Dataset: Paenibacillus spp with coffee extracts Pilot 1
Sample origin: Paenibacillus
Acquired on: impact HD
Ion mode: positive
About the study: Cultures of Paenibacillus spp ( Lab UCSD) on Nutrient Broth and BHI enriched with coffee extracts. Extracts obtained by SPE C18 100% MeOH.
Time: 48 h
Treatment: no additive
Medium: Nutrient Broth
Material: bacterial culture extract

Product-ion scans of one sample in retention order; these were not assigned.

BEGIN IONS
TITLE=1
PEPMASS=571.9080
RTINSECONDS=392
99.051 7
115.049 5
157.100 28
353.221 4
371.230 4
429.278 6
553.362 100
553.864 59
554.365 18
554.866 6
568.386 5
568.887 10
569.388 6
END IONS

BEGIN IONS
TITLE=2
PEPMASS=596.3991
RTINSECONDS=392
117.063 1
157.098 1
295.140 1
310.299 1
574.379 1
574.886 1
575.376 1
575.874 1
576.036 1
576.372 1
585.376 5
585.877 2
586.379 1
596.399 100
END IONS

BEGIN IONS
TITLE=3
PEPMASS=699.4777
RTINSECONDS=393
669.448 1
699.477 100
END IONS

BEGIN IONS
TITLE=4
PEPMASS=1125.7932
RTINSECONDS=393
1123.776 1
1125.792 100
END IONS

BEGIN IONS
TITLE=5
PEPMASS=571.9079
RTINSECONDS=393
99.051 7
157.100 26
215.146 4
371.232 6
429.278 6
487.320 4
553.362 100
553.863 65
554.365 15
554.866 5
568.886 5
END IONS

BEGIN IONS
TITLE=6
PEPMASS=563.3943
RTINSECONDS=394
81.000 14
99.051 44
100.057 6
115.048 21
117.065 19
157.100 100
158.103 17
175.113 10
215.146 21
233.160 5
295.175 18
313.184 6
353.219 14
371.231 37
411.264 13
429.276 38
469.305 8
487.320 18
488.327 6
527.349 9
545.363 11
560.516 9
561.360 54
561.693 45
END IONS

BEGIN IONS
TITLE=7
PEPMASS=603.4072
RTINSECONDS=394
157.100 1
574.385 13
574.888 6
575.390 2
582.385 1
582.886 1
600.724 1
601.060 1
601.395 1
603.407 100
END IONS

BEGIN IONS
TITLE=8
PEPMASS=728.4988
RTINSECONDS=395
117.064 1
175.113 1
194.984 1
574.386 3
574.886 2
575.390 1
685.438 1
691.464 1
691.960 1
698.470 2
698.973 2
699.478 20
699.979 13
700.479 4
700.982 1
725.109 1
728.499 100
END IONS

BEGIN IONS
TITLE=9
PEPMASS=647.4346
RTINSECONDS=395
157.101 1
574.385 10
574.887 7
575.391 3
575.888 1
603.407 17
603.909 13
604.409 5
604.918 1
619.419 2
619.921 1
624.735 1
625.071 1
626.411 1
630.077 1
643.902 1
644.075 1
644.406 2
644.753 5
645.086 5
645.421 3
645.758 1
647.434 100
END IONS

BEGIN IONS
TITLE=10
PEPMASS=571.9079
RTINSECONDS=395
99.050 7
157.100 28
371.233 8
429.276 6
487.321 6
553.362 100
553.863 70
554.365 18
END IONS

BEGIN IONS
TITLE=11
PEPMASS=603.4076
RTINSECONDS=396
574.387 2
574.888 1
582.384 1
582.886 1
600.726 1
601.060 1
603.408 100
END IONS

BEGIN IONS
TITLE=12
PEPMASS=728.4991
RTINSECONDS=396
117.064 1
175.112 1
574.386 1
698.470 1
698.970 1
699.478 7
699.978 4
700.481 1
728.499 100
END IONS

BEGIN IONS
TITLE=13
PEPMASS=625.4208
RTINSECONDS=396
157.100 1
393.965 1
455.981 1
475.990 1
477.987 1
540.006 3
541.008 1
558.018 1
600.725 1
604.395 1
614.395 1
622.029 36
623.031 9
625.420 100
END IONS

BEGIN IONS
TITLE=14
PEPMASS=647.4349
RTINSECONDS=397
157.100 1
574.386 3
574.891 3
575.389 1
603.407 49
603.909 35
604.411 15
604.911 5
605.408 1
614.396 2
614.900 1
619.422 2
619.924 1
624.736 2
625.072 2
625.406 1
625.737 1
626.405 1
636.918 1
643.907 1
644.075 2
644.412 2
644.753 6
645.087 5
645.419 4
645.759 1
647.433 100
END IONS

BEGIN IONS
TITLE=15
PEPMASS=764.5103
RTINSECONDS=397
131.045 2
157.101 1
603.403 1
698.473 1
698.970 1
699.477 6
699.981 4
700.480 2
720.482 1
720.984 1
727.492 2
727.997 1
728.499 82
729.000 65
729.501 27
730.003 8
730.504 2
739.491 1
760.983 1
761.489 3
761.823 2
762.161 1
762.513 8
762.793 2
764.510 100
END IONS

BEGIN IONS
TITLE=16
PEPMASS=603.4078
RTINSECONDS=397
582.385 1
582.885 1
603.408 100
END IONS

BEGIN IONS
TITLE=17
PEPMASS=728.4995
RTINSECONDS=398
698.469 1
699.477 2
699.979 1
728.500 100
END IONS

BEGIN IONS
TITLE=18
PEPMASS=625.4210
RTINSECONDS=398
157.100 1
393.962 1
413.970 1
455.984 1
475.988 1
477.986 1
540.003 4
541.005 1
558.012 1
600.729 1
603.406 1
604.398 1
604.898 1
614.398 2
614.898 1
622.029 38
623.031 10
625.421 100
END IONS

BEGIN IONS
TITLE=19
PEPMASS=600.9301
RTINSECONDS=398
99.051 8
157.100 41
215.146 8
371.231 9
429.275 6
582.384 100
582.885 71
583.389 21
583.893 7
597.407 24
597.910 42
598.406 32
598.903 17
END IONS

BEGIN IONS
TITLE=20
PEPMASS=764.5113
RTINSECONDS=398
131.045 2
603.406 1
698.472 1
698.977 1
699.475 2
699.977 1
720.484 2
720.986 1
727.493 2
727.992 2
728.499 100
729.001 81
729.502 36
730.004 9
730.505 2
761.491 2
761.821 2
762.511 7
762.795 1
764.511 76
END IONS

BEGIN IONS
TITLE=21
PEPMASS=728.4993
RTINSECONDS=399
117.064 1
698.469 1
698.973 1
728.499 100
END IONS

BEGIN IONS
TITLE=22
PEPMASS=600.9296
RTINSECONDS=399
99.051 7
157.100 43
215.146 11
371.233 9
429.276 9
582.384 100
582.886 71
583.387 22
583.893 6
597.409 14
597.909 27
598.403 28
598.901 16
599.401 10
END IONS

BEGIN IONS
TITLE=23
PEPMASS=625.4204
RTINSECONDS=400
157.099 1
331.947 1
393.963 1
413.968 1
415.966 1
455.983 1
475.990 1
477.987 3
540.003 6
541.007 1
558.015 2
603.405 1
603.912 1
604.402 1
614.397 3
614.899 2
615.400 1
622.029 61
623.032 15
625.421 100
END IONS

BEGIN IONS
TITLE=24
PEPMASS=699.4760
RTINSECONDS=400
157.100 1
603.406 8
603.909 5
604.410 2
604.907 1
625.416 1
625.923 1
632.428 2
632.928 1
654.943 1
662.441 1
673.438 2
673.779 2
674.110 2
678.772 1
697.457 3
697.780 1
697.968 2
699.475 100
END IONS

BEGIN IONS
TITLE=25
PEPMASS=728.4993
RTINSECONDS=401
698.471 1
698.970 1
728.499 100
END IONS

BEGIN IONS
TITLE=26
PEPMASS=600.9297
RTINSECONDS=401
99.051 11
115.048 6
157.100 37
215.146 10
371.233 7
429.274 7
582.384 100
582.885 70
583.387 20
597.405 9
597.907 16
598.405 14
598.901 9
END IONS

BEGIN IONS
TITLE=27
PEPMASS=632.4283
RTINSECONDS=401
157.100 1
602.398 1
603.408 29
603.909 14
604.410 4
604.912 1
611.403 1
629.408 1
629.740 1
630.075 1
632.429 100
END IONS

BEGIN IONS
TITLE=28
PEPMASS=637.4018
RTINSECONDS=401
602.402 1
603.407 100
603.909 79
604.410 36
604.911 11
605.413 3
632.930 1
633.432 4
633.932 17
634.069 1
634.432 9
634.747 5
634.934 2
635.083 5
635.418 3
635.752 1
END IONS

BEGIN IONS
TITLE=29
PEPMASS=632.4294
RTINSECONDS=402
157.100 1
603.408 13
603.909 6
604.411 2
604.914 1
611.405 1
629.407 1
629.740 1
630.077 1
632.429 100
END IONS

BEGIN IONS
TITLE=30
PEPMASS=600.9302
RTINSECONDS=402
99.052 9
115.048 7
157.100 47
215.148 8
371.233 7
429.278 11
582.384 100
582.886 71
583.388 22
597.407 7
597.909 8
598.398 21
598.899 12
599.404 7
END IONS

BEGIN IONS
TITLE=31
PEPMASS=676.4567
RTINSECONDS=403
157.100 1
603.407 14
603.908 11
604.411 4
604.912 1
632.428 23
632.930 15
633.432 7
633.931 2
643.419 1
648.441 2
648.944 1
649.441 1
658.761 1
659.101 1
672.924 1
673.438 9
673.773 11
674.108 7
674.441 3
674.776 1
676.456 100
END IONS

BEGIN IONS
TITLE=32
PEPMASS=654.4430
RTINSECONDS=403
157.100 1
603.404 1
629.409 1
629.740 1
633.422 1
634.751 1
635.084 1
643.423 1
654.442 100
END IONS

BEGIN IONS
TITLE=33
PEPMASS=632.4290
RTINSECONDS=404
157.100 1
603.407 3
603.909 1
611.406 1
611.906 1
629.406 1
629.741 1
632.429 100
END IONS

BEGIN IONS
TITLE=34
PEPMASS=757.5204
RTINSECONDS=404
117.065 1
720.481 1
727.491 2
727.991 1
728.499 9
729.001 7
729.503 2
757.520 100
END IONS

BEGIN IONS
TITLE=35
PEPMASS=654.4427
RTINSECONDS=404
157.100 1
629.410 1
633.420 1
634.747 1
643.417 1
643.922 1
654.442 100
END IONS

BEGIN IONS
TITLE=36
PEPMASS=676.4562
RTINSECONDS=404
157.099 1
603.406 7
603.910 4
604.408 2
604.912 1
629.404 1
632.429 59
632.930 39
633.432 18
633.934 6
634.433 1
643.417 2
643.921 1
648.444 2
648.945 1
649.441 1
654.097 1
654.432 1
658.759 1
659.098 1
659.434 1
673.105 1
673.438 12
673.774 13
674.107 8
674.439 4
674.764 2
676.456 100
END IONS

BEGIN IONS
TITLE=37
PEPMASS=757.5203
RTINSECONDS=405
175.112 1
727.490 1
727.995 1
728.499 3
728.999 2
729.500 1
757.519 100
END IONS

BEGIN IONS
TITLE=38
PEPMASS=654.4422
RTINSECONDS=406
157.100 1
629.406 1
629.742 1
632.427 1
633.420 1
643.421 2
643.921 1
651.409 1
654.442 100
END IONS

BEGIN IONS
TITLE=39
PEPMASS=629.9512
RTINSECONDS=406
99.051 15
157.100 63
158.103 9
177.097 9
215.145 14
371.232 12
429.276 15
603.407 10
605.400 12
611.404 100
611.906 72
612.409 17
626.428 58
626.930 84
627.432 31
627.932 12
END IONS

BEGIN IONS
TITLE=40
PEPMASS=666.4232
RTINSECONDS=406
632.428 100
632.930 81
633.431 37
633.933 12
634.433 3
644.419 2
662.954 2
663.438 2
663.768 1
664.099 2
664.436 2
END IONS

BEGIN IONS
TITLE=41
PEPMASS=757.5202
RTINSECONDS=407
632.428 1
727.489 1
727.991 1
728.498 1
729.001 1
757.520 100
END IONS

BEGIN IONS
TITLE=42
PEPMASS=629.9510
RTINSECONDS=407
99.051 13
157.100 59
206.121 7
215.146 14
371.233 8
429.277 10
605.401 9
611.406 100
611.907 65
612.408 20
626.429 33
626.931 53
627.430 22
END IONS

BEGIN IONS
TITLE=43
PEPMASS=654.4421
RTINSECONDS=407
157.100 2
629.409 1
629.743 1
630.078 1
632.428 1
632.930 1
633.423 1
634.426 1
643.422 3
643.920 2
644.427 1
651.406 1
651.738 1
654.442 100
END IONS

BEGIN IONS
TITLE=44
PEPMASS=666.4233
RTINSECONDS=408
631.423 1
632.429 100
632.930 79
633.433 36
633.934 12
634.435 3
662.454 1
662.955 6
663.447 3
663.769 2
664.103 2
664.439 1
END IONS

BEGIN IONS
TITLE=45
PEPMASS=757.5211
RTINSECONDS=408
727.491 1
727.992 1
757.521 100
END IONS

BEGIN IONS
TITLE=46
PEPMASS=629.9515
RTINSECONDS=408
99.052 12
157.100 52
158.103 9
177.098 7
215.146 14
371.232 10
429.276 10
605.405 7
611.406 100
611.907 70
612.411 18
626.429 21
626.931 38
627.433 14
627.931 7
END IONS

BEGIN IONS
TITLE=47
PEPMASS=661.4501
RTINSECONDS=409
157.100 1
632.429 31
632.931 17
633.433 4
633.934 1
640.427 1
658.765 2
659.100 2
659.435 2
659.769 1
661.450 100
END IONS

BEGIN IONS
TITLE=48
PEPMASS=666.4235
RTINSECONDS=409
631.419 1
632.429 100
632.930 77
633.432 36
633.933 12
634.436 3
644.087 1
644.423 1
661.950 1
662.455 4
662.955 20
663.451 10
663.769 4
663.957 2
664.102 2
664.442 1
END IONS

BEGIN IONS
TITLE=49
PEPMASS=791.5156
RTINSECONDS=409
632.428 2
632.927 1
705.476 2
705.982 2
727.489 1
749.504 1
750.006 1
756.512 8
757.011 6
757.520 100
758.022 90
758.523 48
759.024 20
759.525 5
760.028 1
787.040 1
787.544 14
787.821 2
788.046 20
788.155 1
788.546 7
789.048 2
END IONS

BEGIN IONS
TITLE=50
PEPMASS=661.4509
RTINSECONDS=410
157.100 1
632.430 13
632.931 7
633.433 2
640.427 1
658.768 1
659.101 1
659.436 1
661.451 100
END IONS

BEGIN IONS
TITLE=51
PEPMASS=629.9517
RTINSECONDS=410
99.052 15
157.100 53
177.097 7
215.146 11
371.233 10
429.278 10
611.406 100
611.908 69
612.410 25
612.908 8
626.427 16
626.935 16
627.432 9
END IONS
